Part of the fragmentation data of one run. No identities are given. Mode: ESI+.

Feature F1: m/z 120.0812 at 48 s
mz,intensity
103.052,17
120.080,100

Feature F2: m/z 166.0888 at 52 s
mz,intensity
120.081,73
121.085,11
149.059,5
166.087,100

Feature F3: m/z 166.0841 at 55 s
mz,intensity
120.080,88
121.083,7
122.085,2
143.998,2
149.056,4
162.012,2
166.086,100

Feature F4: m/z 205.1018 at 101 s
mz,intensity
115.964,4
146.060,15
159.086,5
170.059,5
187.085,4
188.072,100
189.076,10
205.099,22

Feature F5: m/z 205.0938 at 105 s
mz,intensity
146.059,5
159.098,3
183.017,4
188.070,100
189.075,15

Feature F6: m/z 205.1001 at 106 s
mz,intensity
99.078,4
132.079,4
144.081,6
145.988,3
146.059,9
147.063,3
159.094,8
160.081,3
160.991,3
170.061,6
188.070,100
189.077,11
205.098,25

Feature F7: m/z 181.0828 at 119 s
mz,intensity
157.981,9
159.974,11
165.057,6
177.977,5
181.085,100

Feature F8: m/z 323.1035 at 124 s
mz,intensity
163.005,18
163.028,8
207.053,9
223.045,17
233.067,7
251.897,5
263.150,21
277.095,100
278.101,25
289.090,15
295.119,15
303.140,8
307.032,10
321.162,21
323.100,18

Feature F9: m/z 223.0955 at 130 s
mz,intensity
163.068,16
177.019,16
184.106,11
200.971,8
207.102,8
223.095,100

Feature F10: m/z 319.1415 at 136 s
mz,intensity
139.078,8
179.793,4
196.109,15
199.032,11
210.078,7
249.075,13
252.097,8
261.140,8
276.112,7
283.115,11
284.794,7
317.119,8
319.138,100

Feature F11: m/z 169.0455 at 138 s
mz,intensity
109.023,32
124.016,30
141.053,100

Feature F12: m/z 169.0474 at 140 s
mz,intensity
93.037,9
109.069,7
125.057,5
126.032,17
141.056,22
163.022,7
169.050,100

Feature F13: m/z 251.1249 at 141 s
mz,intensity
165.055,9
203.032,9
209.088,15
251.128,100

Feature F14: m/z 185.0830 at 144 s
mz,intensity
142.989,9
153.054,11
154.061,12
155.072,12
170.058,8
185.081,100

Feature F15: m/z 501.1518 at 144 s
mz,intensity
196.077,29
209.113,38
257.106,25
285.178,28
291.107,35
317.089,100
343.123,30
346.195,20
355.124,23
358.991,18
410.087,24
421.096,10
442.235,24
471.117,19
499.162,19

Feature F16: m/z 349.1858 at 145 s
mz,intensity
137.058,3
153.053,3
153.102,1
154.061,1
165.073,2
170.059,4
172.946,2
185.080,23
186.088,5
193.039,1
249.062,1
275.103,2
283.098,2
289.076,2
295.167,1
302.032,3
311.129,3
315.125,2
322.743,1
325.207,3
326.014,1
331.126,1
347.137,2
347.170,1
349.185,100

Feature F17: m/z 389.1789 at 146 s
mz,intensity
133.084,14
140.060,11
158.051,13
161.015,15
178.117,10
195.026,11
195.105,8
213.114,13
219.131,13
255.073,8
256.073,14
269.173,10
283.173,20
311.894,7
352.037,12
353.106,8
371.227,79
372.230,55
389.178,100

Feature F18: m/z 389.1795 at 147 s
mz,intensity
133.080,12
163.066,7
177.111,12
178.119,8
207.060,10
209.065,5
213.110,7
213.122,7
215.059,6
221.142,6
234.042,9
239.147,5
243.123,8
273.088,3
275.060,6
285.106,7
287.805,2
300.123,5
331.130,5
371.232,41
372.226,14
389.179,100

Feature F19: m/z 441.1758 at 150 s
mz,intensity
183.077,12
185.082,10
204.083,8
209.002,11
215.137,9
225.065,9
243.087,10
248.148,11
251.109,10
254.224,9
278.054,6
279.126,13
283.142,9
288.084,5
303.080,8
359.056,5
363.067,9
375.140,13
384.208,10
400.384,8
403.954,5
426.150,10
436.153,4
438.230,12
439.193,12
441.177,100

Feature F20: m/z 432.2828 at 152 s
mz,intensity
89.061,19
113.025,16
177.110,10
189.082,18
219.031,15
221.142,9
223.098,13
229.068,9
243.139,20
262.085,10
269.103,14
282.093,18
303.085,47
311.840,4
327.108,7
327.198,36
375.164,16
389.152,16
399.119,12
415.254,100
416.262,41
417.254,12
430.256,13
432.287,52

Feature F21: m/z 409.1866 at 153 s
mz,intensity
118.089,17
192.999,16
233.075,9
249.107,9
267.082,11
287.021,8
328.687,4
335.045,8
361.193,9
391.194,6
398.113,4
407.186,24
409.186,100

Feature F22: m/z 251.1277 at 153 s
mz,intensity
123.047,16
187.034,10
197.115,11
209.080,11
223.156,14
251.125,100

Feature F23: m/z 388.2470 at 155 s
mz,intensity
93.071,5
103.044,6
119.075,6
123.082,19
133.082,14
161.138,5
163.115,6
165.124,3
189.128,11
191.210,2
196.979,4
207.137,18
208.142,6
210.157,4
225.119,6
227.155,4
239.145,6
290.087,4
318.089,4
327.206,4
353.117,5
370.179,7
371.229,100
372.234,18
386.237,6
388.251,15

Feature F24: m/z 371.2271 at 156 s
mz,intensity
89.057,20
131.088,10
133.088,21
145.049,10
175.093,9
177.113,43
181.075,9
195.111,11
197.072,7
205.108,6
207.137,7
221.041,6
233.109,8
241.073,8
255.101,9
283.176,16
291.153,8
294.086,6
295.136,9
327.191,25
328.141,7
344.133,8
351.205,7
355.198,7
357.079,9
369.164,6
369.246,9
371.223,100

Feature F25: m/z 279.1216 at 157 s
mz,intensity
97.029,29
120.089,18
182.991,15
190.092,13
191.130,14
193.078,14
207.106,14
220.142,14
233.161,19
245.850,6
261.135,12
279.121,100

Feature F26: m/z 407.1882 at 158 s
mz,intensity
124.040,4
229.120,3
244.040,3
253.082,5
259.106,2
287.063,5
299.127,3
307.116,3
333.048,4
349.184,23
351.183,5
354.859,3
405.163,5
407.189,100

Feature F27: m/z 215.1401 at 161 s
mz,intensity
87.054,8
109.101,7
138.089,5
151.933,9
154.121,3
155.077,11
199.110,7
215.141,100

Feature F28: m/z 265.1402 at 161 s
mz,intensity
121.100,19
131.048,19
143.080,21
156.086,10
158.073,16
159.083,22
159.119,20
175.099,25
177.128,15
185.141,21
189.094,20
193.083,30
207.100,17
216.074,5
217.082,11
229.069,23
239.015,18
247.133,62
249.110,61
265.144,100

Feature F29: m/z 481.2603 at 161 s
mz,intensity
118.049,7
137.064,9
181.067,3
184.076,4
211.121,2
217.102,3
219.017,3
225.097,6
236.968,3
251.125,3
254.137,3
255.052,3
265.085,4
269.065,4
294.135,3
296.116,5
297.102,3
315.118,3
329.070,6
347.114,5
355.078,6
363.199,4
365.151,4
394.228,3
456.980,6
478.242,3
479.223,10
481.262,100

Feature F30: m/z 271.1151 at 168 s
mz,intensity
171.094,5
185.120,5
203.029,14
207.085,7
212.077,10
215.056,14
229.015,4
235.123,6
237.109,5
242.251,10
247.042,6
249.036,6
255.120,20
269.148,10
271.115,100

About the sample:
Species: Homo sapiens
MS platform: maXis
Preparation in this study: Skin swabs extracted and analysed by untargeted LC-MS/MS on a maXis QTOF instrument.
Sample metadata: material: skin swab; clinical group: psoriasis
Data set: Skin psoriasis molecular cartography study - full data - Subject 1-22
